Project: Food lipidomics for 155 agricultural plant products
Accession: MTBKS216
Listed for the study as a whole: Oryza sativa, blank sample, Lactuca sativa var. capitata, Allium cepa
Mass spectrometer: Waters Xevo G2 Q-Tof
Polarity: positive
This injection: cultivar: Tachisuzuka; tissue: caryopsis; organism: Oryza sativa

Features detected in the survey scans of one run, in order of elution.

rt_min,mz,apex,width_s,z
2.98,441.363,6.1e2,2,-
2.98,243.160,5.9e2,6,-
2.99,213.113,1.1e3,32,-
2.99,213.146,8.4e2,7,-
2.99,187.096,7.0e2,6,-
2.99,179.106,6.8e2,6,-
2.99,253.145,6.7e2,2,-
2.99,167.069,6.1e2,8,-
2.99,157.087,1.6e3,7,-
2.99,269.250,1.6e3,1,-
2.99,381.293,7.5e2,2,-
2.99,271.153,6.7e2,2,-
3.00,155.107,1.4e3,4,-
3.00,269.133,1.0e3,3,-
3.00,129.103,8.3e2,1,-
3.00,225.149,6.0e2,3,-
3.00,440.321,7.3e2,3,-
3.00,267.145,1.4e3,2,-
3.00,243.123,6.1e2,10,-
3.01,139.044,1.5e3,2,-
3.01,255.160,1.2e3,4,-
3.01,225.109,1.0e3,2,-
3.01,127.077,9.2e2,5,-
3.01,295.189,6.4e2,7,-
3.01,211.133,1.7e3,8,-
3.01,237.151,8.1e2,5,-
3.01,311.307,7.7e2,3,-
3.02,171.150,1.3e3,13,-
3.02,457.325,1.2e3,1,-
3.02,269.242,9.0e2,1,-
3.02,183.139,6.8e2,7,-
3.02,102.092,6.4e2,5,-
3.02,143.108,6.3e2,3,-
3.02,310.314,1.7e3,4,-
3.02,229.180,1.3e3,3,-
3.02,181.120,8.4e2,3,-
3.02,115.075,8.4e2,3,-
3.02,401.333,8.0e2,1,-
3.02,121.125,7.5e2,1,-
3.02,269.171,6.8e2,2,-
3.02,215.127,6.5e2,3,-
3.03,111.084,9.6e2,8,-
3.03,141.093,9.3e2,11,-
3.03,288.178,7.3e2,3,-
3.03,401.323,6.4e2,3,-
3.03,169.120,6.3e2,3,-
3.04,173.082,8.6e2,2,-
3.04,269.178,6.3e2,3,-
3.04,199.176,7.3e2,3,-
3.04,223.138,6.9e2,4,-
3.04,127.112,8.4e2,2,-
3.05,359.316,1.5e3,2,-
3.05,167.109,9.2e2,5,-
3.05,255.163,9.0e2,3,-
3.05,225.114,8.6e2,1,-
3.05,244.157,8.4e2,8,-
3.05,211.099,7.8e2,9,-
3.05,225.155,6.2e2,2,-
3.06,188.959,1.7e3,24,-
3.06,255.160,1.4e3,4,-
3.06,418.345,1.2e3,2,-
3.06,193.144,9.5e2,1,-
3.06,253.142,8.1e2,16,-
3.06,187.099,7.4e2,3,-
3.06,338.334,6.0e2,1,-
3.06,251.188,1.4e3,2,-
3.06,262.168,9.6e2,3,-
3.06,299.256,9.1e2,4,-
3.06,195.124,8.5e2,9,-
3.06,139.048,8.5e2,16,-
3.06,274.163,7.0e2,2,-
3.06,253.148,6.5e2,7,-
3.06,199.167,6.5e2,4,-
3.07,185.083,8.9e2,13,-
3.07,245.139,8.3e2,2,-
3.07,103.112,8.0e2,1,-
3.07,255.123,6.5e2,9,-
3.07,408.373,6.2e2,4,-
3.07,217.109,5.9e2,1,-
3.07,144.986,1.3e3,4,-
3.07,201.113,1.3e3,10,-
3.07,185.115,1.3e3,3,-
3.07,171.140,1.0e3,3,-
3.07,267.149,1.0e3,2,-
3.07,260.154,8.2e2,2,-
3.07,419.322,7.3e2,3,-
3.07,305.247,7.0e2,1,-
3.08,197.120,7.6e2,6,-
3.08,121.102,7.0e2,5,-
3.08,187.095,6.3e2,5,-
3.08,265.144,6.1e2,5,-
3.08,197.117,8.0e2,4,-
3.08,246.171,7.4e2,3,-
3.08,139.052,7.3e2,8,-
3.08,476.409,6.4e2,4,-
3.09,183.103,1.7e3,15,-
3.09,441.369,8.9e2,3,-
3.09,567.426,8.3e2,5,-
3.09,179.107,6.8e2,13,-
3.10,583.398,1.5e3,3,-
3.10,197.155,8.3e2,2,-
3.10,257.137,7.5e2,6,-
3.10,310.314,6.0e2,3,-
3.11,207.160,9.1e2,3,-
3.11,167.072,7.5e2,4,-
3.11,115.073,7.5e2,5,-
3.11,129.101,7.5e2,9,-
3.11,257.213,7.1e2,9,-
3.11,419.315,7.0e2,5,-
3.12,213.152,1.1e3,6,-
3.12,195.103,8.0e2,6,-
3.12,660.542,6.6e2,3,-
3.13,239.127,9.2e2,3,-
3.13,225.112,1.3e3,9,-
3.13,269.251,9.2e2,9,-
3.13,391.232,8.4e2,5,-
3.13,288.182,6.8e2,7,-
3.13,123.118,6.7e2,2,-
3.14,585.432,8.5e2,5,-
3.14,524.392,8.1e2,11,-
3.15,336.326,1.6e3,3,-
3.15,465.369,7.5e2,7,-
3.16,425.374,1.8e3,6,-
3.16,584.418,7.6e2,4,-
3.16,253.177,6.5e2,5,-
3.16,129.106,6.2e2,6,-
3.16,269.178,6.1e2,9,-
3.17,185.111,9.5e2,4,-
3.17,150.030,9.1e2,4,-
3.17,407.362,8.0e2,4,-
3.17,265.141,6.2e2,5,-
3.18,188.955,1.3e3,3,-
3.18,325.309,1.1e3,4,-
3.18,430.243,1.1e3,8,-
3.18,151.098,6.3e2,8,-
3.19,814.552,1.1e3,6,-
3.19,195.129,9.3e2,6,-
3.19,262.155,8.7e2,8,-
3.19,660.530,7.7e2,5,-
3.19,415.353,7.2e2,5,-
3.19,205.123,7.0e2,3,-
3.19,344.223,7.0e2,6,-
3.19,796.560,6.9e2,6,-
3.20,167.107,1.2e3,25,-
3.20,478.353,1.2e3,7,-
3.20,318.187,6.1e2,4,-
3.21,165.092,1.4e3,5,-
3.21,195.139,1.1e3,7,-
3.21,800.599,1.0e3,6,-
3.21,193.118,8.2e2,3,-
3.21,284.296,6.8e2,5,-
3.21,479.339,6.7e2,4,-
3.22,450.350,1.8e3,6,1
3.22,223.134,1.5e3,4,-
3.22,209.082,1.1e3,6,-
3.22,111.081,8.4e2,13,-
3.22,115.078,8.1e2,9,-
3.22,276.147,6.2e2,8,-
3.22,431.243,6.0e2,4,-
3.25,267.145,1.0e3,7,-
3.25,246.170,9.3e2,6,-
3.25,437.338,6.5e2,7,-
3.25,239.156,6.1e2,7,-
3.25,600.414,5.9e2,7,-
3.26,427.371,9.4e2,5,-
3.26,197.159,6.0e2,12,-
3.26,598.410,1.4e3,6,-
3.26,388.339,1.4e3,5,-
3.26,267.155,7.7e2,9,-
3.26,119.089,6.4e2,29,-
3.27,229.146,1.0e3,7,-
3.27,255.120,8.7e2,6,-
3.27,197.115,7.7e2,7,-
3.27,187.096,6.7e2,8,-
3.28,199.171,7.1e2,3,-
3.29,423.362,1.0e3,4,-
3.29,269.139,9.2e2,5,-
3.29,318.192,6.0e2,7,-
3.30,190.958,1.3e3,13,-
3.30,209.117,1.1e3,12,-
3.30,580.432,7.8e2,4,-
3.30,271.153,7.3e2,7,-
3.31,257.140,1.0e3,8,-
3.31,223.136,7.9e2,5,-
3.31,213.152,6.8e2,7,-
3.31,441.374,6.7e2,6,-
3.32,775.562,1.2e3,8,-
3.32,205.089,8.6e2,3,-
3.32,193.145,8.0e2,13,-
3.32,581.439,6.7e2,4,-
3.32,274.168,6.4e2,3,-
3.33,171.150,1.2e3,20,-
3.33,267.124,7.3e2,5,-
3.33,225.149,6.9e2,16,-
3.33,424.333,6.0e2,9,-
3.34,405.305,9.6e2,4,-
3.34,790.566,9.1e2,4,1
3.34,617.437,8.2e2,4,-
3.34,171.101,7.1e2,6,-
3.34,187.133,6.8e2,4,-
